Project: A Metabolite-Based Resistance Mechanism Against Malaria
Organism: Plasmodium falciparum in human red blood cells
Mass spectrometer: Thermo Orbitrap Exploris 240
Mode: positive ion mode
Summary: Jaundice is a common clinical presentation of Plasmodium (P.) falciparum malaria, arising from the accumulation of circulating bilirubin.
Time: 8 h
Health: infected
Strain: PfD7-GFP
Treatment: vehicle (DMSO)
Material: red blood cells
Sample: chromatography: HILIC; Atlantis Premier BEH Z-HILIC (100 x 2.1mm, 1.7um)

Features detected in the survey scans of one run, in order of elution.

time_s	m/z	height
853	757.6521	1.1e5
853	889.3507	9.4e4
853	462.1937	8.5e4
853	840.1672	8.4e4
853	887.1745	8.2e4
853	894.3491	8.1e4
854	844.6061	1.8e5
854	842.0529	1.3e5
854	799.7348	9.3e4
854	887.8784	7.9e4
854	797.7359	7.4e4
854	840.3871	2.3e5
854	841.8898	1.2e5
854	798.5787	1.2e5
854	797.9998	1.2e5
854	890.2347	9.8e4
854	842.9441	9.2e4
854	758.6000	9.2e4
854	797.6851	8.4e4
854	800.0490	8.1e4
854	842.9997	8.0e4
855	891.8228	1.7e5
855	837.4989	1.1e5
855	894.0556	1.1e5
855	839.2254	1.1e5
855	838.2744	9.7e4
856	262.1393	1.6e5
856	890.0567	1.5e5
856	441.1101	1.4e5
856	798.2107	1.3e5
856	848.1066	1.2e5
856	799.9440	1.2e5
856	796.3674	1.1e5
856	892.4105	1.0e5
856	886.4079	8.3e4
856	794.2076	7.7e4
856	849.1636	7.6e4
857	891.2955	1.8e5
857	891.8800	1.7e5
857	805.6875	1.6e5
857	891.5267	1.5e5
857	896.7615	1.4e5
857	805.5294	1.3e5
857	843.2211	9.5e4
857	802.4730	9.4e4
857	798.7876	7.8e4
857	836.4412	6.6e4
858	204.1338	3.5e5
858	798.4212	1.2e5
858	839.6091	1.1e5
858	721.5256	1.0e5
858	756.4997	9.8e4
858	799.6857	8.9e4
858	796.6324	7.8e4
859	759.4515	3.0e5
859	759.6025	1.6e5
859	892.8789	1.6e5
859	796.3152	1.4e5
859	894.4658	1.2e5
859	758.4007	1.2e5
859	797.9468	1.2e5
860	893.5285	1.9e5
860	798.9466	1.2e5
861	841.8341	1.8e5
861	850.3363	1.6e5
861	797.6327	1.4e5
861	887.5838	1.1e5
861	798.3684	1.1e5
861	723.3352	1.1e5
861	840.0543	9.3e4
862	721.0476	1.6e5
862	892.9984	1.5e5
862	844.0551	1.4e5
862	799.8935	1.3e5
862	857.7690	1.0e5
862	794.0499	9.1e4
863	480.2606	1.9e5
863	890.1172	1.0e5
863	144.9565	7.4e4
863	888.4669	6.7e4
864	844.1641	1.9e5
864	261.0366	1.3e5
864	887.2315	1.2e5
864	887.6444	1.2e5
864	894.4076	7.4e4
864	143.1540	7.4e4
865	723.1923	1.3e5
865	839.4978	1.3e5
865	800.0518	1.2e5
865	759.7519	1.1e5
865	794.1559	9.2e4
865	73.9004	7.4e4
865	839.2781	7.0e4
866	687.0811	2.4e5
866	842.8324	1.9e5
866	894.1723	1.8e5
866	888.3496	1.7e5
866	798.6328	1.5e5
866	846.6640	1.5e5
866	800.1021	1.4e5
866	885.6314	1.4e5
866	805.7393	1.3e5
866	794.2622	1.2e5
866	758.4009	7.9e4
866	887.8797	7.2e4
866	234.1444	2.2e5
866	757.7012	1.8e5
866	838.0527	1.8e5
866	798.0004	1.7e5
866	798.3156	1.4e5
866	839.4418	1.1e5
866	850.3916	9.9e4
866	756.4493	9.8e4
866	805.5822	9.8e4
866	837.4393	8.9e4
866	886.4665	8.5e4
867	797.5804	2.1e5
867	839.7207	1.5e5
867	840.8877	1.3e5
867	718.0105	1.3e5
867	799.7878	1.3e5
867	887.3501	1.1e5
867	839.8304	9.6e4
867	838.4435	8.6e4
867	278.0630	7.7e4
867	840.1076	6.7e4
868	799.1056	2.8e5
868	838.1080	2.2e5
868	850.2803	1.8e5
868	799.9969	1.7e5
868	590.8136	1.3e5
868	124.0390	1.3e5
868	798.4722	1.3e5
868	794.5239	1.2e5
868	802.1549	1.2e5
868	723.2400	1.1e5
868	225.0155	9.9e4
868	882.2964	9.8e4
868	283.0184	8.5e4
868	758.6495	7.2e4
869	891.3532	1.7e5
869	844.2733	1.6e5
869	891.6449	1.3e5
869	837.3308	1.2e5
869	846.5537	1.1e5
870	74.0971	2.6e5
870	798.1049	1.9e5
870	721.4782	1.8e5
870	896.6439	1.6e5
870	839.9439	1.1e5
870	801.3149	7.5e4
871	331.1469	1.5e5
871	844.1073	1.4e5
871	799.7376	1.4e5
871	891.5853	1.4e5
871	844.2190	1.3e5
871	858.2809	1.2e5
871	800.4201	1.0e5
871	888.8804	9.4e4
871	794.1025	9.3e4
871	793.4188	9.0e4
872	757.6019	2.1e5
872	798.9460	1.9e5
872	888.0561	1.9e5
872	894.2306	1.6e5
872	793.9979	1.4e5
872	890.1761	1.2e5
872	892.6438	8.5e4
872	794.3148	7.8e4
873	890.3521	2.1e5
873	896.3476	1.7e5
873	839.7777	1.5e5
873	842.8878	1.4e5
873	839.1628	1.4e5
873	885.4078	1.3e5
873	837.8865	1.2e5
873	886.2899	1.1e5
873	882.4082	9.5e4
873	759.1506	8.5e4
873	591.3153	7.9e4
874	759.5013	2.7e5
874	890.2915	1.4e5
874	888.9384	1.4e5
874	797.9469	1.4e5
874	896.2906	1.2e5
874	885.5754	1.1e5
874	839.3322	1.1e5
874	795.4208	9.6e4
874	245.2332	6.8e4
874	800.5251	6.7e4
875	798.3683	3.1e5
875	891.7630	1.9e5
875	795.0512	1.8e5
875	893.8767	1.7e5
875	797.7893	1.5e5
875	850.1101	1.2e5
875	203.2226	8.2e4
875	858.0591	6.8e4
876	759.6516	1.6e5
876	798.5262	1.6e5
876	887.9371	1.6e5
876	723.2399	1.5e5
876	894.5261	1.5e5
876	843.0548	1.4e5
876	794.9999	1.4e5
876	723.3363	1.3e5
876	839.6096	1.3e5
876	837.1083	1.1e5
876	892.4101	1.0e5
877	796.3666	2.6e5
877	891.8231	1.9e5
877	797.6331	1.8e5
877	857.1675	1.6e5
877	759.7017	1.3e5
877	857.7685	1.2e5
877	857.8695	7.7e4
877	845.6626	1.6e5
877	800.1550	1.4e5
877	888.9974	1.4e5
878	837.3852	1.5e5
878	723.1916	1.4e5
878	894.3480	1.3e5
878	799.7364	1.2e5
878	895.2314	1.2e5
878	844.7754	1.2e5
878	759.7517	1.1e5
878	892.5281	1.1e5
878	848.9401	1.1e5
878	802.3141	8.5e4
878	893.6436	8.2e4
878	886.3499	6.9e4
879	794.9449	2.2e5
879	756.4000	1.8e5
879	234.1807	1.7e5
879	890.0568	1.6e5
879	798.9989	1.5e5
879	892.8196	1.2e5
879	894.6429	1.1e5
879	797.7353	1.1e5
879	802.3669	1.0e5
879	758.3997	9.7e4
880	794.7348	2.1e5
880	234.1444	1.8e5
880	896.5848	1.8e5
880	797.8923	1.5e5
880	887.4084	1.4e5
880	723.3823	1.4e5
880	795.6830	1.3e5
881	837.8870	1.6e5
881	850.3909	1.6e5
881	836.2740	8.8e4
881	802.2612	7.6e4
882	840.8337	1.1e5
882	837.6687	7.5e4
883	839.6658	1.5e5
883	846.8867	1.4e5
883	882.5205	1.3e5
883	794.2079	1.3e5
883	887.5857	1.2e5
883	69.0445	7.5e4
883	839.8339	6.9e4
884	342.1387	1.5e5
884	793.9462	1.3e5
884	795.1040	1.3e5
884	802.2094	1.1e5
884	805.6346	1.0e5
884	688.5470	8.7e4
885	798.6852	1.6e5
885	840.1068	1.4e5
885	759.1499	1.4e5
885	847.0531	1.2e5
885	887.8225	1.1e5
885	837.1637	1.0e5
885	885.6880	1.0e5
885	190.1256	6.7e4
886	799.5806	2.6e5
886	797.6829	1.9e5
886	882.2962	1.5e5
886	805.5286	1.5e5
886	688.6836	1.3e5
886	795.9462	1.1e5
886	795.4724	1.1e5
886	885.4642	8.9e4
886	765.4527	8.3e4
886	144.9565	7.0e4
886	236.1676	6.8e4
887	805.4233	2.1e5
887	723.3350	1.5e5
887	842.9995	1.4e5
887	840.0533	1.2e5
887	436.7445	7.9e4
887	471.3280	7.7e4
888	431.1015	6.2e5
888	842.7769	2.3e5
888	449.0763	1.2e5
888	453.0835	1.2e5
888	849.1090	1.1e5
888	844.1076	1.0e5
888	844.8297	1.0e5
889	887.3482	2.0e5
889	846.6633	1.9e5
889	844.0545	1.8e5
889	887.2914	1.6e5
889	794.6304	1.6e5
889	802.4211	1.2e5
889	894.3484	1.2e5
889	836.3858	1.1e5
889	793.4183	1.1e5
889	562.3028	1.1e5
889	794.5785	1.1e5
889	756.4498	9.0e4
889	893.1153	3.6e5
889	838.8873	2.6e5
889	885.7981	1.2e5
889	793.8388	1.2e5
889	839.9984	1.1e5
889	836.4421	1.1e5
889	847.2188	1.0e5
889	760.2986	8.9e4
890	794.1565	1.9e5
890	805.7395	1.7e5
890	845.8303	1.6e5
890	890.1170	1.4e5
890	882.5199	1.3e5
890	882.3537	1.2e5
890	889.0578	1.2e5
890	137.0455	7.8e4
891	796.1044	2.1e5
891	885.6310	1.5e5
891	890.2919	1.3e5
891	893.6456	1.2e5
891	892.4695	9.4e4
891	837.5538	8.2e4
891	849.4969	8.1e4
891	885.8537	7.5e4
892	796.3153	2.5e5
892	840.6657	2.2e5
892	885.7437	1.7e5
892	723.2873	1.5e5
892	887.5258	1.4e5
892	896.7602	1.2e5
892	891.7634	1.1e5
892	757.9501	1.0e5
892	894.4679	1.0e5
892	882.5766	9.3e4
892	793.2078	8.6e4
893	797.4751	4.4e5
893	842.2212	3.7e5
893	840.5544	3.5e5
893	850.3358	2.2e5
893	795.4210	2.2e5
893	893.5279	1.7e5
893	843.1640	1.6e5
893	758.2511	1.6e5
893	796.6843	1.5e5
893	795.5783	1.4e5
893	837.3305	1.1e5
893	888.9978	1.0e5
893	845.0534	1.0e5
893	88.5796	7.9e4
894	850.5034	2.0e5
894	838.4963	1.6e5
894	843.1092	1.6e5
894	800.3137	1.5e5
894	892.7027	1.4e5
894	895.5264	7.3e4
895	721.3829	3.3e5
895	838.7757	2.9e5
895	798.9989	2.8e5
895	857.1679	2.0e5
895	839.3875	2.0e5
895	893.9936	1.9e5
895	800.2617	1.6e5
895	893.8184	1.5e5
895	799.7879	1.4e5
895	850.1112	1.4e5
895	839.3315	1.0e5
895	836.2765	9.4e4
895	98.9744	8.1e4
895	849.2767	7.5e4
895	616.1756	7.4e4
895	802.2073	7.1e4
896	839.4975	2.2e5
896	794.1028	1.4e5
896	795.6316	1.4e5
896	794.2095	1.1e5
896	389.1312	8.9e4
896	721.6215	8.5e4
896	352.2452	7.6e4
897	894.2898	2.2e5
897	795.9981	1.8e5
897	858.2824	1.0e5
897	765.2506	8.6e4
897	894.5857	8.5e4
897	250.1772	7.3e4
898	167.0124	4.1e5
898	797.8946	2.7e5
898	794.6819	2.3e5
898	888.3506	2.0e5
898	890.1754	1.2e5
